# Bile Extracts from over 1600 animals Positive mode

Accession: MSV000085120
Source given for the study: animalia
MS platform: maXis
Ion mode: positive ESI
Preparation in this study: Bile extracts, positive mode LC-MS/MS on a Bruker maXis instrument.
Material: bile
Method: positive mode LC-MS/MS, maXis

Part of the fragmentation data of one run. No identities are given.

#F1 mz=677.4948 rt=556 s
m/z 135.0043  181 / 149.0294  48 / 158.9650  118 / 177.0206  43 / 184.0646  47 / 200.9545  274 / 211.0962  108 / 216.9257  72 / 225.1137  78 / 250.1188  54 / 270.9760  124 / 293.2094  42 / 317.1685  51 / 351.2462  47 / 353.1799  57 / 381.1873  78 / 405.2928  69 / 471.3731  44 / 477.3754  44 / 517.4222  42 / 539.4286  51 / 575.4008  58 / 591.4595  49 / 674.5040  162 / 675.3420  49 / 675.4205  122 / 675.5217  639 / 677.4978  1000.

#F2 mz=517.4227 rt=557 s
m/z 158.9681  74 / 165.1695  32 / 184.8860  54 / 186.9010  32 / 195.1008  31 / 202.9064  32 / 208.0492  32 / 211.0609  114 / 217.0789  38 / 226.9533  39 / 243.9280  35 / 250.1834  52 / 261.1231  43 / 261.1850  449 / 262.1907  62 / 263.1637  41 / 275.2008  32 / 313.0905  34 / 335.2267  35 / 345.2738  33 / 449.3651  32 / 514.3976  35 / 515.3920  68 / 517.4229  1000.

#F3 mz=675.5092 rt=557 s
m/z 134.0986  47 / 176.0714  81 / 200.9505  173 / 209.1206  49 / 225.1091  87 / 251.1191  58 / 293.2092  105 / 294.2083  56 / 336.9167  78 / 405.2876  105 / 407.2723  71 / 409.2546  90 / 417.3271  49 / 421.2776  52 / 445.3695  50 / 449.3585  58 / 487.3973  50 / 503.3864  73 / 517.4169  47 / 518.3660  47 / 519.4019  55 / 521.3832  50 / 547.4410  51 / 630.4949  49 / 672.4822  57 / 672.5661  67 / 673.5322  375 / 675.5161  1000.

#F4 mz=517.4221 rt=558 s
m/z 107.9726  13 / 153.0474  14 / 171.0374  13 / 176.0610  18 / 184.8929  21 / 196.1093  16 / 211.0549  20 / 216.9230  13 / 244.9840  27 / 261.1320  32 / 261.1837  187 / 262.1843  51 / 264.2744  18 / 306.2409  13 / 349.1737  15 / 387.3250  15 / 515.4066  30 / 515.4497  30 / 517.4210  1000.

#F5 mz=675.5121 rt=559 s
m/z 134.0056  28 / 135.0019  31 / 200.9516  105 / 216.9197  31 / 225.0989  33 / 226.9500  35 / 293.2088  190 / 339.1724  31 / 395.2327  45 / 403.3034  41 / 405.2909  74 / 406.3229  34 / 407.2716  41 / 413.3298  33 / 421.3123  28 / 449.3311  35 / 505.3940  39 / 546.4873  31 / 547.4285  33 / 549.4468  32 / 606.4252  38 / 610.4680  31 / 617.4919  33 / 672.5267  34 / 673.4086  34 / 673.4951  205 / 673.5434  239 / 675.5171  1000.

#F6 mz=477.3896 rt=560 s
m/z 135.0034  205 / 158.9712  48 / 243.9440  63 / 475.2946  41 / 475.4041  72 / 477.3877  1000.

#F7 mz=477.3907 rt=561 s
m/z 135.0059  64 / 175.0358  40 / 184.8930  82 / 197.0832  51 / 270.9608  48 / 348.2904  33 / 414.3860  42 / 457.4282  37 / 475.3933  173 / 477.3842  1000.

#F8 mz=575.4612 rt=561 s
m/z 134.9974  18 / 158.9659  21 / 183.0640  32 / 195.0606  15 / 197.0797  75 / 209.1059  24 / 211.0947  91 / 225.0666  19 / 225.1075  117 / 237.1068  15 / 239.1201  20 / 265.1717  15 / 293.2038  43 / 294.2173  17 / 309.1806  17 / 318.2392  19 / 319.2254  29 / 321.1932  46 / 321.2291  24 / 322.2196  20 / 335.2556  19 / 365.2265  15 / 391.2911  14 / 405.2898  17 / 572.4335  15 / 573.3828  19 / 573.4505  92 / 575.4622  1000.

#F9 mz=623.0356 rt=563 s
m/z 125.9965  87 / 200.9503  85 / 216.9232  225 / 226.9500  171 / 288.9272  81 / 290.9386  87 / 331.9542  245 / 340.3575  84 / 353.9529  146 / 393.9759  155 / 413.9515  135 / 413.9868  103 / 414.9785  93 / 415.9681  79 / 455.9906  232 / 475.9914  275 / 477.9778  239 / 478.9728  95 / 539.8942  91 / 540.0048  1000 / 541.0004  142 / 558.0131  274 / 563.3353  87 / 619.4526  99 / 620.3402  85 / 620.4937  144 / 621.4882  164 / 623.0303  790.

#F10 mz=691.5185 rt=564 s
m/z 134.9968  99 / 158.9656  242 / 184.0690  146 / 185.0730  80 / 197.0798  81 / 200.9461  109 / 211.0974  109 / 216.8996  89 / 216.9239  169 / 226.9467  266 / 239.1051  75 / 283.2269  65 / 293.2215  129 / 295.1769  69 / 351.1724  62 / 352.2697  66 / 352.8017  99 / 352.9014  77 / 417.3196  98 / 419.2841  63 / 419.3086  134 / 421.2815  84 / 452.3058  72 / 688.4772  67 / 688.5500  143 / 689.4375  149 / 689.5341  704 / 691.5100  1000.

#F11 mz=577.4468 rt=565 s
m/z 123.0810  20 / 135.0078  47 / 142.9400  32 / 158.9628  32 / 164.9235  22 / 169.0522  39 / 195.1040  31 / 197.0810  160 / 198.0763  28 / 211.0983  55 / 225.1066  35 / 237.1531  22 / 239.1187  20 / 293.2078  23 / 295.1808  23 / 305.2069  33 / 307.2141  22 / 319.2319  58 / 320.1954  22 / 321.2260  60 / 363.2871  24 / 405.3301  21 / 518.4313  27 / 574.4671  43 / 575.3184  64 / 575.4661  964 / 577.4427  1000.

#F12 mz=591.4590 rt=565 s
m/z 142.9424  50 / 158.9692  71 / 167.1122  45 / 170.1600  47 / 184.0714  44 / 200.9455  67 / 211.0812  50 / 216.9216  72 / 225.1034  71 / 239.1263  128 / 252.8714  98 / 255.0871  69 / 267.1552  45 / 281.1619  55 / 288.8745  51 / 293.2052  128 / 295.1965  55 / 296.1691  54 / 309.1976  44 / 323.2118  140 / 335.2215  52 / 419.3101  64 / 531.4313  49 / 535.4450  95 / 588.4832  82 / 589.3895  105 / 589.4836  446 / 591.4606  1000.

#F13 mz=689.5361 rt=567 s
m/z 135.0018  38 / 158.9635  153 / 184.0730  47 / 200.9484  43 / 211.0989  53 / 216.9212  75 / 226.9502  181 / 281.0079  36 / 293.2049  234 / 295.1884  45 / 352.8928  41 / 417.3344  71 / 419.3214  92 / 420.3210  39 / 423.2727  59 / 483.4015  37 / 517.4291  42 / 531.4303  50 / 547.3700  41 / 561.4460  73 / 562.4359  46 / 563.4535  40 / 631.4819  38 / 636.5412  40 / 686.4354  69 / 686.5972  44 / 687.5479  224 / 689.5417  1000.

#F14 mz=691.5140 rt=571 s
m/z 158.9647  156 / 200.9527  44 / 216.9199  195 / 218.9220  57 / 226.9509  463 / 237.1468  47 / 293.1977  65 / 352.8945  74 / 354.2021  53 / 407.3311  45 / 417.3301  47 / 418.3241  51 / 419.3058  98 / 420.3296  53 / 421.2173  50 / 423.2713  99 / 487.4203  57 / 503.4117  48 / 545.4379  63 / 546.4455  65 / 547.4402  66 / 549.4194  51 / 625.4879  64 / 688.5406  204 / 688.5776  148 / 689.4111  86 / 689.5298  958 / 691.5162  1000.

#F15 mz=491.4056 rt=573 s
m/z 124.0885  59 / 142.9346  158 / 144.9246  52 / 158.9615  114 / 197.0784  55 / 211.0883  55 / 216.9267  86 / 226.9541  67 / 305.2449  62 / 330.8256  56 / 445.2474  58 / 489.3398  59 / 489.3964  150 / 489.4322  115 / 491.4033  1000.

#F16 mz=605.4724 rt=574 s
m/z 200.9486  392 / 226.9534  69 / 237.1036  57 / 279.1892  53 / 295.1278  68 / 321.1697  61 / 335.2210  55 / 337.2306  131 / 338.2433  77 / 351.2384  94 / 361.2851  51 / 419.2924  55 / 545.4581  62 / 546.4640  108 / 547.4722  65 / 568.4431  52 / 602.4148  64 / 603.4019  152 / 603.4692  285 / 603.4996  309 / 605.4707  1000.

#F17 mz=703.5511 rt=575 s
m/z 158.9667  315 / 184.0744  81 / 197.9748  57 / 200.9475  55 / 225.1055  61 / 226.9530  1000 / 227.9200  53 / 231.0709  53 / 259.1602  52 / 270.9778  56 / 292.9167  70 / 293.2136  117 / 294.9236  62 / 321.2057  57 / 353.1854  59 / 362.9194  105 / 364.8938  53 / 367.1892  61 / 430.9099  59 / 433.3351  119 / 435.3061  51 / 475.4253  58 / 547.4241  70 / 569.3629  57 / 633.4969  59 / 701.4496  55 / 701.5708  134 / 703.5520  806.

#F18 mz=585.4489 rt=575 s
m/z 107.9724  62 / 135.1228  36 / 158.9630  131 / 176.0648  65 / 189.1216  40 / 226.9480  104 / 242.9717  43 / 243.9446  49 / 244.9785  50 / 252.8843  51 / 256.9108  36 / 293.2100  48 / 307.2060  39 / 321.2429  76 / 331.2512  38 / 333.1909  44 / 333.2437  93 / 529.3848  79 / 530.3770  58 / 569.5021  45 / 583.4231  84 / 583.4838  47 / 585.4491  1000.

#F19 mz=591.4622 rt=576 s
m/z 135.0042  24 / 183.0645  33 / 209.1128  33 / 211.0945  219 / 212.0842  20 / 216.9280  28 / 225.1091  30 / 226.9487  23 / 237.1431  18 / 293.1958  42 / 295.1744  24 / 320.8566  20 / 321.2387  56 / 333.2374  114 / 335.1992  30 / 335.2490  37 / 347.2473  18 / 349.2675  21 / 588.4839  33 / 589.4801  872 / 591.4601  1000.

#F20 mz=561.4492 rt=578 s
m/z 135.0072  26 / 149.0119  27 / 155.0312  26 / 158.9618  31 / 160.9615  29 / 164.9215  71 / 183.0593  26 / 190.8990  31 / 197.0813  32 / 218.9118  30 / 226.9532  43 / 239.0731  29 / 239.0928  63 / 241.0564  32 / 267.1209  39 / 288.1557  31 / 293.2061  67 / 295.2168  27 / 302.2833  29 / 305.1496  53 / 305.2080  514 / 306.2083  53 / 338.1676  29 / 491.4132  51 / 559.1331  36 / 559.4030  28 / 559.4678  109 / 561.4487  1000.

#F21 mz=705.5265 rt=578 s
m/z 134.9993  58 / 158.9625  198 / 162.0409  50 / 183.0666  87 / 200.9567  140 / 226.9519  424 / 277.2186  55 / 294.9393  49 / 335.1967  52 / 336.9195  65 / 339.1929  60 / 430.9057  59 / 433.3014  85 / 434.3258  62 / 435.3167  51 / 437.2862  109 / 449.2775  59 / 503.3806  53 / 545.4437  121 / 546.4575  59 / 547.4078  44 / 547.4476  53 / 701.5214  44 / 701.5677  73 / 702.5643  87 / 703.3300  46 / 703.5479  1000 / 705.5349  860.

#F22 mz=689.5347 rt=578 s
m/z 158.9606  91 / 169.0457  85 / 184.0669  78 / 216.9267  134 / 226.9550  224 / 293.2130  108 / 307.1937  100 / 364.8611  51 / 405.3327  55 / 407.3078  53 / 416.9762  56 / 417.3363  113 / 419.3025  52 / 421.3049  51 / 433.2443  62 / 433.3028  96 / 435.3225  60 / 437.2594  52 / 547.4113  59 / 553.4032  113 / 555.4381  63 / 562.4286  59 / 686.4321  148 / 686.4917  67 / 686.5724  73 / 687.4833  225 / 687.5490  1000 / 689.5364  825.

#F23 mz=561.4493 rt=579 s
m/z 135.0066  61 / 142.9416  85 / 158.9678  56 / 162.0244  35 / 164.9238  82 / 181.0796  34 / 195.1034  47 / 206.8799  35 / 207.0858  36 / 209.1201  42 / 218.9198  46 / 226.9621  51 / 239.0931  38 / 240.0936  37 / 241.0736  43 / 293.2198  45 / 305.2079  438 / 306.1972  63 / 307.2216  55 / 421.8820  42 / 491.4084  66 / 493.3496  38 / 559.4184  81 / 559.4783  161 / 561.4439  1000.

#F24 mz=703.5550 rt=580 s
m/z 158.9633  342 / 162.0471  47 / 183.0692  116 / 184.0725  56 / 225.1121  72 / 226.8887  52 / 226.9520  955 / 227.9623  63 / 293.1855  64 / 294.9435  89 / 351.2247  59 / 362.9288  117 / 430.9001  48 / 433.2968  104 / 433.3288  83 / 435.2743  45 / 437.2894  88 / 447.2921  89 / 449.3310  67 / 459.3439  49 / 517.4272  57 / 545.4184  59 / 545.4685  65 / 635.4549  51 / 700.5327  79 / 701.4273  48 / 701.5559  426 / 703.5586  1000.

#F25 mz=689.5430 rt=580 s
m/z 158.9676  107 / 169.0584  60 / 216.9232  190 / 226.9504  159 / 237.1262  60 / 291.1944  81 / 293.2101  81 / 295.1487  69 / 299.1929  340 / 301.2106  94 / 305.2125  60 / 309.1148  100 / 309.1715  64 / 333.2315  67 / 417.3300  109 / 431.2919  71 / 431.3209  132 / 433.2874  68 / 553.4005  59 / 555.4348  628 / 556.4420  222 / 619.4689  84 / 686.4089  161 / 686.4466  117 / 686.5956  107 / 687.4466  129 / 687.5502  588 / 689.5387  1000.

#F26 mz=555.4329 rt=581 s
m/z 158.9654  68 / 216.9223  98 / 218.9178  23 / 226.9491  83 / 299.1939  1000 / 300.2032  139 / 301.0995  23 / 301.2088  680 / 302.2085  124 / 317.2008  40 / 342.2372  30 / 343.1843  21 / 371.2092  28 / 553.4229  66 / 555.4294  433.

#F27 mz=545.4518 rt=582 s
m/z 135.0029  315 / 136.0114  56 / 155.0329  48 / 158.9615  53 / 211.0615  66 / 216.9191  152 / 224.0773  44 / 225.0662  48 / 226.9556  61 / 227.9640  55 / 256.2802  58 / 267.1914  47 / 289.2151  64 / 306.8552  47 / 315.2295  58 / 477.3759  66 / 543.4790  73 / 545.4490  1000.

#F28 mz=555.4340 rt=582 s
m/z 123.0858  26 / 134.0149  22 / 135.0090  38 / 158.9653  41 / 174.9930  23 / 216.9244  111 / 226.9500  63 / 254.2322  26 / 299.1054  26 / 299.1938  1000 / 299.2612  26 / 300.1458  51 / 300.1952  187 / 301.2100  760 / 302.2082  161 / 303.2070  22 / 340.2154  33 / 343.2427  22 / 429.3917  29 / 517.3802  22 / 538.5282  22 / 553.3075  38 / 553.3846  35 / 553.4213  97 / 555.4329  563.

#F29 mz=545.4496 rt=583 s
m/z 135.0055  357 / 148.9283  56 / 155.0317  60 / 158.9678  70 / 203.9953  69 / 211.0637  137 / 216.9214  178 / 223.0877  82 / 226.8907  55 / 239.0576  56 / 252.9687  55 / 270.9926  104 / 277.0625  54 / 475.4032  73 / 488.5415  54 / 543.4468  122 / 545.4544  1000.

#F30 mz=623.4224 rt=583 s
m/z 158.9607  255 / 168.0038  120 / 200.9568  122 / 216.9226  471 / 218.9106  111 / 226.9551  531 / 287.9510  181 / 289.9377  119 / 299.1220  296 / 299.1893  854 / 300.1968  128 / 301.1599  205 / 301.2100  601 / 349.9716  124 / 393.9684  230 / 415.9576  128 / 455.9897  253 / 475.9951  408 / 477.9954  362 / 540.0048  621 / 555.4352  1000 / 556.4367  460 / 557.4456  112 / 557.9910  241 / 559.0323  115 / 620.4927  333 / 621.4808  345 / 621.8381  119.

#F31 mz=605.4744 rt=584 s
m/z 135.0083  37 / 158.9679  27 / 175.1315  28 / 197.0759  53 / 200.9538  133 / 211.0994  66 / 225.0656  37 / 225.1111  325 / 239.0767  42 / 239.1260  47 / 253.1287  29 / 254.1467  25 / 267.1563  65 / 293.2130  83 / 294.2177  51 / 332.1845  25 / 333.2251  28 / 335.2462  36 / 338.2701  24 / 347.2591  27 / 348.2488  25 / 349.2465  60 / 375.2921  26 / 377.2696  33 / 407.3117  39 / 602.4636  41 / 603.4926  852 / 605.4746  1000.

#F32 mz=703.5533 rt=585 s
m/z 158.0318  32 / 158.9629  261 / 169.0515  41 / 189.1651  33 / 216.9293  43 / 226.9527  1000 / 275.9313  42 / 293.2072  63 / 294.9247  41 / 321.2479  34 / 353.1927  30 / 362.9151  38 / 433.3244  69 / 436.3174  36 / 437.3191  46 / 447.3132  54 / 501.4204  52 / 533.4460  34 / 545.4323  41 / 547.4338  47 / 573.4658  36 / 635.4685  46 / 645.5261  31 / 679.1038  31 / 700.5366  42 / 701.4703  36 / 701.5479  198.

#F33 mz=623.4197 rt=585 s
m/z 158.9611  289 / 200.9553  175 / 216.9014  187 / 216.9259  303 / 218.9165  168 / 226.9488  458 / 289.9453  155 / 299.1582  222 / 299.1980  725 / 301.1884  186 / 301.2199  486 / 302.2110  138 / 311.3001  190 / 393.9467  291 / 413.9753  270 / 415.9708  225 / 455.9880  197 / 475.9883  374 / 477.9830  523 / 539.9960  957 / 541.0056  161 / 555.4072  793 / 555.4404  1000 / 556.4370  667 / 558.0167  400 / 620.4905  373 / 621.4526  157 / 621.5008  513.

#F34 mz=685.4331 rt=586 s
m/z 226.9501  5 / 685.4337  1000.

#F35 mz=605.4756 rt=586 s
m/z 183.0621  24 / 197.0815  47 / 198.0762  25 / 200.9548  136 / 211.0546  30 / 216.9207  22 / 223.1313  40 / 225.1111  501 / 226.1113  108 / 226.9331  24 / 253.1406  38 / 265.1771  36 / 267.1527  31 / 275.2204  24 / 280.2173  23 / 295.1846  43 / 323.1764  24 / 347.2530  43 / 349.2210  27 / 398.9739  26 / 419.3397  22 / 545.4308  24 / 545.4540  32 / 602.4621  21 / 602.5146  29 / 603.3589  32 / 603.4936  868 / 605.4743  1000.

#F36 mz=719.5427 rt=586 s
m/z 158.9663  166 / 162.0450  62 / 197.0767  156 / 200.9590  60 / 216.9186  65 / 226.9386  120 / 244.9701  90 / 293.2044  81 / 321.2437  65 / 447.3470  65 / 451.2993  257 / 452.3236  98 / 495.2386  72 / 495.2704  123 / 545.4255  68 / 545.4667  90 / 546.4484  68 / 548.4142  64 / 551.3221  90 / 552.3242  60 / 581.4349  65 / 587.4968  65 / 607.3947  90 / 653.4930  73 / 716.5477  74 / 717.4326  122 / 717.5588  748 / 719.5498  1000.

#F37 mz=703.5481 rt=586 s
m/z 122.9681  39 / 140.0739  42 / 158.9642  386 / 168.0652  44 / 200.9525  61 / 226.9525  1000 / 228.9028  39 / 228.9636  41 / 239.1381  39 / 239.2411  52 / 255.9057  48 / 279.1913  72 / 305.2083  68 / 325.1777  39 / 361.2901  45 / 362.9292  82 / 363.2802  60 / 430.9068  46 / 437.2077  44 / 447.2472  51 / 447.3182  102 / 489.3770  49 / 495.2802  40 / 551.3332  80 / 700.5403  57 / 700.5988  65 / 701.5667  230 / 703.5494  792.

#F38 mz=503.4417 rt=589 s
m/z 135.0023  111 / 135.0948  53 / 158.9666  60 / 161.0148  44 / 162.0496  111 / 162.9984  52 / 183.1297  38 / 184.8885  74 / 200.9545  43 / 247.2020  107 / 293.2019  39 / 299.1226  76 / 418.9915  46 / 501.3708  41 / 501.4300  83 / 503.4377  1000.

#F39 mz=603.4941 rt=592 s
m/z 134.9778  41 / 135.0022  204 / 155.0115  45 / 155.0349  72 / 183.0630  70 / 184.0725  45 / 197.0748  83 / 200.9490  75 / 202.9649  42 / 223.1306  42 / 225.1093  111 / 237.1587  50 / 239.1289  45 / 265.1789  55 / 281.1763  60 / 293.2083  62 / 305.1808  49 / 307.1778  56 / 307.2158  39 / 331.0215  40 / 345.2850  40 / 347.2577  70 / 351.2537  51 / 364.9303  40 / 572.4565  55 / 600.5687  45 / 601.4858  216 / 603.4957  1000.

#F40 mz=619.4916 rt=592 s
m/z 158.9610  85 / 183.0657  69 / 197.0788  110 / 211.0915  107 / 225.1139  171 / 236.9196  62 / 239.1254  163 / 281.1288  74 / 281.1675  65 / 293.1584  104 / 293.2125  197 / 309.9617  74 / 377.2539  71 / 393.9569  66 / 413.9772  205 / 415.9829  69 / 421.3279  79 / 445.3512  73 / 475.9880  103 / 477.9865  147 / 495.9978  76 / 540.0074  452 / 557.4380  69 / 558.0298  303 / 616.4913  64 / 617.3901  124 / 617.5102  965 / 619.4921  1000.

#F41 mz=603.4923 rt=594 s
m/z 114.0702  34 / 135.0061  83 / 162.0433  42 / 170.0519  33 / 183.0594  42 / 216.9275  39 / 225.1120  89 / 226.9509  33 / 253.1033  32 / 253.1402  33 / 267.1150  44 / 270.9705  30 / 279.1879  30 / 289.2386  30 / 293.2045  85 / 295.1441  40 / 311.1458  32 / 319.2140  52 / 322.1844  35 / 344.3319  69 / 347.2472  37 / 373.3009  36 / 472.4054  33 / 534.4547  39 / 601.3962  71 / 601.5070  262 / 601.5797  32 / 603.4960  1000.

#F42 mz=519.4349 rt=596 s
m/z 107.9710  42 / 132.9869  62 / 135.0004  61 / 158.9698  80 / 176.0626  44 / 200.9474  44 / 216.8927  42 / 226.9450  47 / 228.0894  43 / 458.4124  68 / 516.4464  45 / 517.3590  49 / 517.4509  120 / 519.4373  1000.

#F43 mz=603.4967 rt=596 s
m/z 135.0018  100 / 155.1496  45 / 158.9694  45 / 162.9937  43 / 169.0488  87 / 183.0578  77 / 196.0983  64 / 200.9421  47 / 209.1120  92 / 211.0781  48 / 216.9216  46 / 225.1144  69 / 226.9395  72 / 270.9708  61 / 278.1678  43 / 293.1635  44 / 293.2064  68 / 295.1572  70 / 307.1871  72 / 309.1834  52 / 310.8437  58 / 347.2282  53 / 347.2623  92 / 373.3484  46 / 600.4906  52 / 601.4301  59 / 601.5170  231 / 603.4910  1000.

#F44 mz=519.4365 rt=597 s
m/z 134.9988  58 / 149.0625  39 / 158.9480  57 / 204.9249  39 / 216.9265  44 / 263.1985  125 / 268.0455  46 / 517.3534  61 / 517.4272  69 / 517.4573  60 / 519.4402  1000.

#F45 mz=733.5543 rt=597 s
m/z 151.1204  49 / 158.9642  144 / 200.9474  104 / 211.0940  76 / 212.0517  48 / 225.1102  52 / 226.9508  1000 / 266.1540  54 / 270.9801  63 / 293.2036  54 / 296.0832  57 / 322.9705  58 / 324.9031  82 / 329.0229  56 / 353.1957  62 / 377.2225  53 / 455.1598  51 / 465.2934  138 / 466.3021  77 / 466.3306  74 / 477.3076  62 / 545.4102  60 / 545.4634  108 / 547.2582  48 / 729.5895  94 / 731.4651  61 / 731.5707  385 / 733.5602  833.

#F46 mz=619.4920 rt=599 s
m/z 197.0811  68 / 209.0888  48 / 211.0970  85 / 225.1111  141 / 226.9504  60 / 237.1420  49 / 239.1215  84 / 270.9857  43 / 289.9412  43 / 293.2032  136 / 321.2190  45 / 331.9478  109 / 361.2708  81 / 393.9601  61 / 413.9593  44 / 415.9690  44 / 455.9767  81 / 457.9572  42 / 475.9393  75 / 475.9809  86 / 478.0076  93 / 540.0019  180 / 541.0031  45 / 558.0103  129 / 616.5302  66 / 617.4191  108 / 617.5110  1000 / 619.4897  600.

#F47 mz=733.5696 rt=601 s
m/z 158.9654  276 / 161.1381  59 / 224.1374  63 / 226.9158  198 / 226.9521  1000 / 251.1761  60 / 256.8751  59 / 270.9733  192 / 277.1766  72 / 294.9556  78 / 324.8910  154 / 349.2230  56 / 362.9215  81 / 392.8529  60 / 416.3419  58 / 461.3592  98 / 465.2246  66 / 465.3098  69 / 531.4292  58 / 546.4304  68 / 549.4451  56 / 577.4772  56 / 599.5174  64 / 730.4902  57 / 730.5594  85 / 730.6401  99 / 731.4988  129 / 731.5812  614.

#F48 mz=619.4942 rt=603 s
m/z 169.0437  60 / 197.0853  63 / 209.1142  46 / 211.0944  113 / 237.1510  87 / 239.1269  48 / 243.9383  42 / 270.9895  48 / 288.0040  44 / 331.9534  45 / 348.9763  44 / 349.2756  85 / 361.2672  52 / 363.2563  42 / 373.9720  46 / 393.9683  96 / 414.9732  44 / 455.9822  118 / 457.9818  44 / 475.9583  74 / 477.9883  138 / 539.9089  49 / 540.0073  310 / 558.0087  86 / 616.5613  50 / 617.4316  152 / 617.5114  1000 / 619.4974  822.

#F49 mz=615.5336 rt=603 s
m/z 135.0002  460 / 155.0372  364 / 197.0776  417 / 204.9918  385 / 211.0938  898 / 216.9199  519 / 225.1087  407 / 226.9483  652 / 237.1436  663 / 281.1385  369 / 293.1814  524 / 293.2103  1000 / 359.2870  631 / 361.2689  454 / 362.2783  438 / 389.2827  401 / 412.9955  369 / 613.4822  481.

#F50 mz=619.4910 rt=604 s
m/z 135.0058  109 / 158.9598  71 / 197.0854  71 / 211.0946  139 / 226.9395  55 / 228.9457  67 / 267.1565  85 / 270.9893  55 / 287.9466  93 / 289.9365  54 / 297.1204  57 / 323.1772  58 / 331.9498  75 / 350.2499  58 / 352.9328  66 / 361.2784  94 / 393.9684  168 / 396.9594  69 / 413.9510  71 / 415.9673  55 / 475.9830  83 / 477.9672  149 / 540.0029  256 / 558.0267  85 / 616.5453  59 / 617.4054  115 / 617.5084  1000 / 619.4855  987.

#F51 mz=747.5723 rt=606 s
m/z 135.0012  184 / 158.9716  79 / 174.9573  43 / 200.9170  61 / 200.9570  149 / 211.0989  44 / 216.9254  71 / 225.1053  69 / 226.9561  128 / 227.9531  43 / 270.9800  315 / 326.8791  42 / 336.9300  96 / 465.3182  48 / 479.3331  162 / 480.3331  65 / 493.3515  43 / 524.8133  51 / 535.3979  44 / 545.4109  42 / 545.4472  149 / 546.4467  48 / 547.3273  51 / 613.4385  68 / 745.4977  50 / 745.5433  67 / 745.5979  225 / 747.5722  1000.
